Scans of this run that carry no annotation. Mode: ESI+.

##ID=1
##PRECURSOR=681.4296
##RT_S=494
m/z|Abundance
129.0664|31
158.9651|29
164.0952|30
351.2850|44
366.6934|34
398.2719|28
434.2722|35
527.3040|37
528.3193|28
529.3452|44
589.3386|30
603.3812|100
606.3887|28
621.4023|80
623.3690|28
649.3898|30
654.8742|29
679.4322|36
//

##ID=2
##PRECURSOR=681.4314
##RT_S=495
m/z|Abundance
87.8884|44
141.0499|64
273.1421|44
311.1597|44
327.1912|50
423.2123|43
425.0994|50
467.2918|69
477.1356|43
501.4325|45
527.3006|65
561.2367|51
603.3904|100
622.4016|59
677.4448|47
678.4658|48
679.2988|47
679.4410|60
//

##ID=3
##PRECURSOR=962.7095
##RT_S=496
m/z|Abundance
188.0874|3
226.9480|3
305.1674|3
305.2602|4
307.2200|16
443.2390|3
488.9291|3
527.3133|7
528.3137|5
563.3701|3
603.3746|6
604.3832|4
621.3922|4
622.3950|3
681.4097|100
682.4163|35
683.4135|16
684.4445|4
//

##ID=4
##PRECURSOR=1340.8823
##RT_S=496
m/z|Abundance
177.1042|4
301.1705|6
304.2491|4
366.2124|5
376.2368|5
379.2697|5
513.0607|4
595.2102|5
621.3821|4
681.4073|100
682.4113|65
683.4160|22
684.4202|9
759.4651|4
790.1965|4
911.6411|7
924.7228|5
1075.8617|5
//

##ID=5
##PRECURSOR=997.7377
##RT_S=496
m/z|Abundance
178.0963|5
255.0991|3
339.1909|15
339.2860|12
340.1978|6
340.2828|10
509.2953|3
527.3086|13
528.3120|6
529.3217|4
603.3679|6
604.3904|5
621.3830|3
663.3683|3
681.4105|100
682.4108|50
683.4132|15
684.4193|3
//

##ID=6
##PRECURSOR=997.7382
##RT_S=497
m/z|Abundance
339.1991|6
339.2802|10
340.2917|2
475.1670|2
527.3081|6
528.3097|2
603.3903|3
621.3840|3
621.4717|2
622.4025|2
642.4463|2
681.4090|100
682.4150|38
682.5731|2
683.4131|11
684.4263|4
993.2766|2
995.5460|2
//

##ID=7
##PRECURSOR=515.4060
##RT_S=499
m/z|Abundance
95.0833|72
155.0837|81
161.1225|91
166.8085|94
191.1074|87
219.1596|77
235.1350|81
253.0873|77
266.8929|75
285.9143|85
299.1873|100
313.0747|75
336.9182|83
348.8519|75
399.7296|85
401.2472|74
427.2274|72
483.2064|83
//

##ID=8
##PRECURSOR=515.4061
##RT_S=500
m/z|Abundance
151.0016|42
174.9312|50
189.1592|64
195.9841|46
226.9500|100
235.1246|79
274.1183|52
324.1529|62
365.1244|79
376.3029|58
391.1890|43
411.0073|49
415.1457|43
441.3517|49
461.1981|54
467.6967|43
512.2368|46
512.2975|52
//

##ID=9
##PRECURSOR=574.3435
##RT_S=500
m/z|Abundance
159.1181|44
165.9975|42
223.1264|61
262.1301|100
263.1090|44
279.1522|61
288.9250|64
295.1529|44
301.1916|50
313.1777|52
336.1632|47
338.1111|52
394.8745|52
400.1087|52
410.8903|44
458.7733|42
533.2099|49
571.3594|43
//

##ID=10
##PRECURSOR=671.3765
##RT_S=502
m/z|Abundance
105.0673|65
143.0881|56
226.9573|74
269.1485|56
271.1490|58
279.1902|57
328.1501|57
334.1154|57
358.1711|90
369.2856|65
375.2085|70
387.1643|61
418.1685|68
488.2040|66
574.6853|58
636.3874|100
657.3974|58
668.3653|66
//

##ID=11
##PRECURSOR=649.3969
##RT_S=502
m/z|Abundance
77.0788|32
105.0685|30
253.1073|34
332.1573|37
339.1979|47
344.1621|98
345.1630|58
346.1798|34
382.1429|43
477.3034|30
581.3757|52
582.3751|38
617.3462|100
618.3547|48
631.3636|39
633.3690|38
634.3878|40
647.4234|58
//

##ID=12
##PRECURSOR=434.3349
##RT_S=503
m/z|Abundance
123.0796|67
230.0506|58
256.0704|59
264.2536|63
301.1886|64
305.2611|61
306.2043|61
321.6532|71
330.1149|53
385.1935|68
396.1656|53
399.3253|54
400.8024|66
410.4431|58
417.3268|100
422.5028|59
427.7023|64
432.2251|76
//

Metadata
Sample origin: Cyanobacteria
MS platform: maXis
Preparation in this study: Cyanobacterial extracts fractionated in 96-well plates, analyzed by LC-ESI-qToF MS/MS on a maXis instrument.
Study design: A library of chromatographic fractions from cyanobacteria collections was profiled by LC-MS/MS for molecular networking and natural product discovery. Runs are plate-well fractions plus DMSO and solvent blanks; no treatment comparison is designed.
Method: LC-ESI-qToF MS/MS, maXis
Title: Cyanobacteria
